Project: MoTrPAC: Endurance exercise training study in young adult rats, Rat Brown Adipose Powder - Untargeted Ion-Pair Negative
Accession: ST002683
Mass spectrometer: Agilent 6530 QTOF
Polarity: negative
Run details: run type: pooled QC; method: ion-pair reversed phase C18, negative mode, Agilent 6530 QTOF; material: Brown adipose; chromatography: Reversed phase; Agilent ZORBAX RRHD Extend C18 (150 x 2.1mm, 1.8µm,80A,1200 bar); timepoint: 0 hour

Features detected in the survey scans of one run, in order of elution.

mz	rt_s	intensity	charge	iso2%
545.010	9	2.2e3	-	-
362.291	12	3.0e3	-	-
560.955	12	1.9e3	-	-
478.982	14	2.4e3	-	-
119.036	18	4.0e3	-	-
316.153	18	3.5e3	-	-
155.073	18	2.6e3	-	-
640.954	25	2.1e3	-	-
530.908	27	1.9e3	-	-
634.886	28	2.3e3	-	-
594.927	28	2.0e3	-	-
694.900	28	1.9e3	1	58
484.973	29	2.1e3	-	-
698.944	29	2.0e3	-	-
545.011	30	2.4e3	-	-
614.918	31	2.5e3	-	-
578.928	32	1.9e3	-	-
496.929	33	2.1e3	-	-
608.910	33	2.0e3	-	-
622.971	35	2.5e3	-	-
612.904	35	2.2e3	-	-
245.035	36	3.4e3	-	-
1155.977	37	7.4e3	-	-
1062.018	37	6.7e3	-	-
1051.946	37	5.6e3	-	-
1079.941	37	4.5e3	-	-
119.036	37	3.5e3	-	-
1157.973	37	3.3e3	-	-
442.968	37	2.5e3	-	-
636.886	37	1.9e3	-	-
608.908	40	2.0e3	-	-
382.984	41	2.2e3	-	-
458.927	42	1.9e3	-	-
574.951	43	4.0e3	-	-
612.907	43	2.0e3	-	-
464.985	44	2.2e3	-	-
562.977	45	2.6e3	-	-
554.880	45	2.1e3	-	-
438.965	45	2.1e3	-	-
428.933	46	2.4e3	-	-
650.926	46	1.9e3	-	-
582.955	47	1.9e3	-	-
482.981	48	3.6e3	-	-
358.962	48	2.2e3	-	-
656.952	49	2.3e3	-	-
698.929	49	2.0e3	-	-
452.916	50	3.4e3	-	-
458.966	51	2.1e3	-	-
100.934	54	2.0e3	-	-
634.886	54	1.9e3	-	-
638.959	55	2.4e3	-	-
132.924	55	1.9e3	-	-
658.950	59	2.5e3	-	-
202.025	60	3.4e3	-	-
956.998	61	8.0e3	-	-
562.973	61	7.7e3	-	-
890.977	61	7.4e3	-	-
586.985	61	7.2e3	-	-
1160.983	61	6.6e3	-	-
695.023	61	6.6e3	-	-
792.998	61	6.2e3	-	-
127.000	61	6.2e3	-	-
777.020	61	6.1e3	-	-
874.997	61	6.1e3	-	-
1070.960	61	5.4e3	-	-
988.957	61	5.3e3	-	-
906.956	61	5.2e3	-	-
1081.000	61	5.1e3	-	-
444.976	61	4.2e3	-	-
792.004	62	6.8e3	-	-
1170.989	62	6.1e3	-	-
560.974	62	5.8e3	-	-
773.986	62	4.9e3	-	-
1109.983	62	4.1e3	-	-
886.932	62	3.5e3	-	-
733.997	63	8.7e3	-	-
815.998	63	8.1e3	-	-
1141.500	63	8.0e3	-	-
307.021	63	6.8e3	-	-
822.952	63	3.9e3	-	-
464.000	63	2.4e3	-	-
420.964	64	4.9e3	-	-
434.938	64	2.9e3	-	-
698.913	64	2.2e3	-	-
1075.476	65	8.6e3	1	-
1034.474	65	7.9e3	1	-
928.001	65	7.2e3	-	-
1124.464	65	7.1e3	-	-
1165.463	65	6.7e3	2	-
969.012	65	6.5e3	2	-
1040.895	65	5.8e3	-	-
336.963	65	5.7e3	-	-
1173.454	65	5.3e3	-	-
899.078	65	4.8e3	-	-
981.076	65	4.8e3	-	-
801.104	65	4.8e3	-	-
391.099	65	4.7e3	-	-
614.913	65	4.1e3	-	-
1063.079	65	3.5e3	-	-
224.018	66	8.6e3	-	-
1051.012	66	8.2e3	-	-
1059.501	66	8.2e3	-	-
156.987	66	8.2e3	-	-
951.973	66	8.0e3	-	-
238.989	66	7.8e3	-	-
1182.503	66	7.6e3	-	-
1100.502	66	7.2e3	-	-
1131.950	66	7.0e3	-	-
993.475	66	6.6e3	-	-
1050.939	66	6.6e3	-	-
902.984	66	6.4e3	-	-
735.075	66	6.3e3	-	-
985.487	66	6.1e3	2	-
1122.896	66	6.0e3	-	-
555.101	66	5.8e3	-	-
473.100	66	5.7e3	-	-
653.074	66	5.5e3	-	-
944.487	66	5.4e3	2	-
227.097	66	5.1e3	-	-
1092.510	66	4.6e3	-	-
1180.945	66	4.5e3	-	-
833.048	66	4.5e3	-	-
143.019	66	4.5e3	-	-
751.050	66	4.3e3	-	-
936.501	66	4.2e3	-	-
1001.461	66	4.2e3	2	-
1091.450	66	4.1e3	-	-
918.958	66	4.0e3	-	-
915.048	66	3.9e3	-	-
997.052	66	3.4e3	-	-
928.514	66	3.4e3	-	-
887.010	66	3.3e3	-	-
1094.952	66	3.1e3	-	-
1002.024	66	3.0e3	-	-
1079.049	66	3.0e3	-	-
965.104	66	2.4e3	-	-
931.023	66	2.2e3	-	-
1098.966	67	3.2e3	-	-
719.104	68	5.8e3	-	-
637.102	68	4.8e3	-	-
255.102	68	2.8e3	-	-
1184.000	69	7.5e3	-	-
1132.942	69	7.1e3	-	-
1062.001	69	7.0e3	-	-
806.991	69	6.4e3	-	-
642.986	70	8.6e3	-	-
724.987	70	8.1e3	-	-
560.984	70	7.2e3	-	-
758.024	70	7.2e3	-	-
291.005	70	6.6e3	-	-
513.025	70	4.4e3	-	-
154.061	71	5.8e3	-	-
316.977	71	5.0e3	-	-
824.957	71	4.6e3	-	-
169.047	71	4.3e3	-	-
61.989	71	3.6e3	-	-
236.970	72	4.5e3	-	-
398.121	73	2.9e3	-	-
361.138	74	8.5e3	-	-
150.080	74	8.1e3	-	-
292.059	74	7.7e3	-	-
313.114	74	5.8e3	-	-
268.105	74	3.4e3	-	-
542.216	74	3.2e3	-	-
128.037	74	2.0e3	-	-
410.129	75	7.9e3	-	-
127.052	75	5.9e3	-	-
528.107	75	5.8e3	-	-
471.153	75	5.3e3	-	-
345.144	75	4.4e3	-	-
573.221	75	3.7e3	-	-
667.231	75	2.9e3	-	-
659.269	75	2.9e3	-	-
407.183	75	2.8e3	-	-
660.158	75	2.7e3	-	-
792.245	75	2.5e3	-	-
633.138	76	8.6e3	-	-
1013.255	76	8.2e3	1	-
589.094	76	7.9e3	1	-
883.167	76	7.0e3	-	-
616.129	76	6.5e3	-	-
1138.267	76	5.6e3	-	-
653.121	76	5.1e3	-	-
903.150	76	4.2e3	-	-
721.181	76	4.0e3	-	-
778.136	76	3.6e3	-	-
971.209	76	3.3e3	-	-
508.128	76	3.1e3	-	-
339.064	76	2.9e3	-	-
411.985	76	2.7e3	-	-
1028.165	76	2.4e3	-	-
1153.179	76	2.3e3	-	-
365.116	76	2.1e3	-	-
429.957	76	2.0e3	-	-
521.034	77	7.3e3	-	-
374.038	77	5.8e3	-	-
741.145	77	4.1e3	-	-
108.014	77	4.1e3	-	-
646.050	77	3.4e3	-	-
537.002	77	2.6e3	-	-
